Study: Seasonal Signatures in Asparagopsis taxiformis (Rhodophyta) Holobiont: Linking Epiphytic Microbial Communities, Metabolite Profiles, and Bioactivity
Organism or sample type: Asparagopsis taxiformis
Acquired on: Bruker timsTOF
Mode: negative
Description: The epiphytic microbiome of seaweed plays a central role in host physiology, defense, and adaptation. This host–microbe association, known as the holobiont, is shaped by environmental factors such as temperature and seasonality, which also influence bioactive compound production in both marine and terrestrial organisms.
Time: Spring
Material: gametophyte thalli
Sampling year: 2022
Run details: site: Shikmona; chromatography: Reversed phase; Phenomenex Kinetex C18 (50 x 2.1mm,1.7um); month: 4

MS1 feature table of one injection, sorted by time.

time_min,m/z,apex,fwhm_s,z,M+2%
5.34,510.791,3.3e3,10,-,-
5.34,261.060,2.0e3,32,-,-
5.34,388.686,1.9e3,29,-,-
5.34,764.363,1.7e3,13,-,-
5.34,618.526,1.4e3,13,-,-
5.34,306.762,1.1e3,13,-,-
5.37,508.793,6.5e3,8,-,-
5.37,506.795,3.8e3,9,-,-
5.37,265.143,3.5e3,9,-,-
5.37,390.683,2.9e3,36,-,-
5.37,243.160,2.8e3,6,-,-
5.37,604.511,1.8e3,14,-,-
5.39,502.800,6.9e3,8,-,-
5.39,504.797,3.2e3,10,-,-
5.39,308.759,3.1e3,31,-,-
5.39,420.875,2.7e3,6,-,-
5.42,426.731,6.7e3,10,-,-
5.42,371.678,6.7e3,36,-,-
5.42,420.737,6.5e3,10,-,-
5.42,638.598,6.4e3,10,-,-
5.42,500.802,6.3e3,10,-,-
5.42,636.600,6.2e3,8,-,-
5.42,421.738,5.3e3,8,-,-
5.42,634.603,4.2e3,8,-,-
5.42,640.597,3.7e3,8,-,-
5.42,478.763,3.7e3,8,-,-
5.42,498.807,3.1e3,17,-,-
5.42,476.765,2.9e3,11,-,-
5.42,440.182,2.6e3,6,-,-
5.42,625.515,2.3e3,8,-,-
5.42,623.517,1.9e3,8,-,-
5.42,103.004,1.7e3,10,-,-
5.42,418.878,1.7e3,6,-,-
5.44,350.851,3.9e3,13,-,-
5.44,432.694,3.2e3,37,-,-
5.47,486.669,4.6e3,10,-,-
5.47,478.677,4.2e3,8,-,-
5.47,354.847,4.2e3,14,-,-
5.47,680.609,4.1e3,11,-,-
5.47,678.610,4.0e3,11,-,-
5.47,315.158,3.6e3,7,-,-
5.47,268.828,2.7e3,16,-,-
5.47,603.109,2.7e3,13,-,-
5.47,676.612,2.5e3,8,-,-
5.47,682.606,2.5e3,7,-,-
5.47,373.103,2.3e3,7,-,-
5.47,602.680,2.1e3,8,-,-
5.47,594.689,1.9e3,10,-,-
5.47,544.675,1.3e3,14,-,-
5.50,460.671,6.5e3,9,-,-
5.50,534.825,3.3e3,14,-,-
5.50,532.828,3.0e3,15,-,-
5.50,543.142,2.2e3,7,-,-
5.50,496.731,2.1e3,15,-,-
5.50,541.143,2.0e3,8,-,-
5.50,450.651,1.8e3,11,-,-
5.50,572.741,1.2e3,16,-,-
5.53,462.669,5.6e3,39,-,-
5.53,458.672,4.6e3,9,-,-
5.53,414.667,3.7e3,6,-,-
5.55,412.668,5.4e3,9,-,-
5.55,410.670,4.2e3,7,-,-
5.55,138.940,1.6e3,24,-,-
5.55,494.731,1.4e3,18,-,-
5.55,140.938,1.1e3,9,-,-
5.58,671.503,4.0e3,9,-,-
5.58,356.718,3.5e3,8,-,-
5.58,522.669,3.1e3,26,-,-
5.58,354.720,2.8e3,8,-,-
5.58,669.506,2.7e3,7,-,-
5.58,542.678,2.5e3,17,-,-
5.58,100.986,1.2e3,14,-,-
5.60,454.660,5.2e3,8,-,-
5.60,573.179,4.0e3,8,-,-
5.60,540.680,3.3e3,26,-,-
5.60,468.760,3.2e3,12,-,-
5.60,466.762,3.2e3,11,-,-
5.60,673.501,2.9e3,11,-,-
5.60,538.682,2.5e3,30,-,-
5.60,415.063,1.7e3,7,-,-
5.60,456.659,1.6e3,7,-,-
5.62,562.600,3.8e3,17,-,-
5.62,564.598,3.5e3,19,-,-
5.62,442.678,3.0e3,9,-,-
5.62,520.671,2.4e3,22,-,-
5.62,560.601,2.0e3,15,-,-
5.62,440.681,2.0e3,5,-,-
5.62,326.752,1.8e3,35,-,-
5.62,476.721,1.7e3,13,-,-
5.62,518.749,1.3e3,6,-,-
5.64,477.213,6.8e3,21,1,-
5.64,400.749,5.0e3,15,-,-
5.64,359.992,4.0e3,8,-,-
5.64,357.993,4.0e3,8,-,-
5.64,498.647,3.4e3,12,-,-
5.64,414.682,3.1e3,56,-,-
5.64,496.649,2.8e3,9,-,-
5.64,404.745,2.1e3,16,-,-
5.64,566.595,2.0e3,19,-,-
5.64,520.748,1.8e3,16,-,-
